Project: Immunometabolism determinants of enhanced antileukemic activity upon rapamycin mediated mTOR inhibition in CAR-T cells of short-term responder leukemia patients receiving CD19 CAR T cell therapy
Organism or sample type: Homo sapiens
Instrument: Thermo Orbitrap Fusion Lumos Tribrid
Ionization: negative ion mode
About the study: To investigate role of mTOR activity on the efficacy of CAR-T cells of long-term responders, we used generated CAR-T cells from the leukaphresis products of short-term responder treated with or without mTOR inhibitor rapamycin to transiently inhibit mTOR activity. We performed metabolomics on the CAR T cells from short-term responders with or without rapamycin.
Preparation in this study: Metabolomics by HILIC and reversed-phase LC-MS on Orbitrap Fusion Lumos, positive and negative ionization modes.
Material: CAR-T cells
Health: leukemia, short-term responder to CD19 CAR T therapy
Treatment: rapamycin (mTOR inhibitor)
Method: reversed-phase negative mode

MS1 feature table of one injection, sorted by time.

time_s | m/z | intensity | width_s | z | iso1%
802 | 359.0327 | 3.0e5 | 62 | - | -
802 | 393.0356 | 2.7e5 | 48 | - | -
802 | 431.0522 | 2.6e5 | 39 | - | -
802 | 299.1502 | 2.4e5 | 3 | - | -
803 | 492.1559 | 2.8e5 | 3 | - | -
803 | 266.1512 | 1.7e5 | 5 | - | -
804 | 364.9852 | 4.4e5 | 48 | - | -
804 | 383.0316 | 4.1e5 | 40 | - | -
804 | 424.9866 | 3.9e5 | 50 | - | -
804 | 413.0421 | 3.7e5 | 56 | - | -
804 | 475.0589 | 1.9e5 | 21 | - | -
804 | 380.9796 | 1.9e5 | 4 | - | -
804 | 457.0302 | 5.3e5 | 67 | - | -
804 | 471.0461 | 2.8e5 | 63 | - | -
805 | 336.9732 | 2.6e5 | 4 | - | -
805 | 559.0027 | 1.8e5 | 5 | - | -
805 | 548.9996 | 1.7e5 | 4 | - | -
805 | 235.1704 | 2.9e5 | 4 | - | -
805 | 405.0361 | 2.4e5 | 40 | - | -
806 | 388.9856 | 5.3e5 | 32 | - | -
806 | 417.0366 | 4.2e5 | 65 | - | -
806 | 341.2333 | 4.0e5 | 9 | - | -
806 | 273.1342 | 1.9e5 | 23 | - | -
806 | 426.9838 | 1.8e5 | 7 | - | -
807 | 382.9952 | 7.0e5 | 54 | - | -
807 | 427.0206 | 6.5e5 | 67 | - | -
807 | 351.2177 | 5.2e5 | 4 | - | -
807 | 421.0295 | 5.0e5 | 45 | - | -
807 | 423.0271 | 4.4e5 | 50 | - | -
807 | 415.0576 | 2.7e5 | 36 | - | -
807 | 491.0533 | 2.4e5 | 44 | - | -
807 | 583.0222 | 2.1e5 | 16 | - | -
807 | 581.0441 | 2.1e5 | 5 | - | -
807 | 513.0557 | 1.9e5 | 13 | - | -
807 | 463.0589 | 1.9e5 | 3 | - | -
808 | 541.0501 | 2.9e5 | 65 | - | -
808 | 154.9926 | 1.7e5 | 5 | - | -
808 | 421.1556 | 7.5e5 | 4 | - | -
808 | 395.0139 | 7.5e5 | 60 | - | -
808 | 271.1914 | 6.2e5 | 5 | - | -
808 | 248.9961 | 5.0e5 | 234 | - | -
808 | 378.9833 | 2.5e5 | 37 | - | -
808 | 423.1528 | 2.4e5 | 2 | - | -
808 | 827.5629 | 1.7e5 | 5 | - | -
809 | 381.0174 | 7.0e5 | 102 | - | -
809 | 269.0023 | 6.0e5 | 81 | - | -
809 | 509.0432 | 3.7e5 | 92 | - | -
809 | 455.0520 | 1.9e5 | 3 | - | -
809 | 473.2822 | 5.7e5 | 63 | 1 | 32
809 | 395.0334 | 3.3e5 | 110 | - | -
809 | 500.2782 | 2.9e5 | 5 | - | -
809 | 403.0385 | 2.8e5 | 45 | - | -
809 | 459.0467 | 2.7e5 | 86 | - | -
809 | 425.0425 | 2.1e5 | 29 | - | -
810 | 387.0074 | 7.6e5 | 52 | - | -
810 | 411.0267 | 5.0e5 | 58 | - | -
810 | 323.1503 | 3.1e5 | 2 | - | -
810 | 503.0527 | 2.4e5 | 24 | - | -
810 | 423.0457 | 2.3e5 | 11 | - | -
810 | 591.0479 | 2.2e5 | 8 | - | -
810 | 605.0253 | 1.8e5 | 4 | - | -
810 | 475.0395 | 3.8e5 | 59 | - | -
810 | 527.0522 | 1.8e5 | 5 | - | -
810 | 535.0590 | 1.8e5 | 5 | - | -
811 | 489.0366 | 4.0e5 | 73 | - | -
811 | 443.0333 | 3.6e5 | 63 | - | -
811 | 445.0487 | 2.7e5 | 41 | - | -
811 | 401.0228 | 6.2e5 | 45 | - | -
811 | 493.0492 | 3.6e5 | 69 | - | -
811 | 327.2178 | 2.5e5 | 9 | - | -
811 | 357.0351 | 2.2e5 | 22 | - | -
811 | 555.0467 | 2.0e5 | 6 | - | -
812 | 409.0114 | 6.5e5 | 57 | - | -
813 | 429.0174 | 6.9e5 | 61 | - | -
813 | 475.0206 | 6.7e5 | 68 | - | -
813 | 427.0020 | 6.3e5 | 63 | - | -
813 | 420.9925 | 5.2e5 | 47 | - | -
813 | 521.0429 | 3.7e5 | 64 | - | -
813 | 426.9834 | 2.0e5 | 10 | - | -
813 | 449.0235 | 7.4e5 | 60 | - | -
813 | 407.0141 | 7.1e5 | 51 | - | -
813 | 392.9982 | 7.1e5 | 46 | - | -
813 | 394.9952 | 6.7e5 | 54 | - | -
813 | 507.0269 | 6.0e5 | 61 | - | -
813 | 481.0299 | 5.7e5 | 59 | - | -
813 | 400.9863 | 4.0e5 | 50 | - | -
813 | 465.0365 | 3.9e5 | 59 | - | -
813 | 453.0362 | 3.8e5 | 43 | - | -
813 | 473.0428 | 3.6e5 | 54 | - | -
813 | 531.0463 | 3.4e5 | 55 | - | -
813 | 249.1497 | 3.3e5 | 3 | - | -
813 | 477.0549 | 2.6e5 | 26 | - | -
813 | 255.1966 | 2.6e5 | 4 | - | -
813 | 176.9979 | 2.4e5 | 20 | - | -
813 | 447.0643 | 2.1e5 | 25 | - | -
814 | 409.0300 | 4.5e5 | 64 | - | -
814 | 449.0430 | 4.0e5 | 58 | - | -
814 | 415.0388 | 2.8e5 | 52 | - | -
814 | 609.0383 | 2.5e5 | 18 | - | -
814 | 235.1340 | 2.2e5 | 2 | - | -
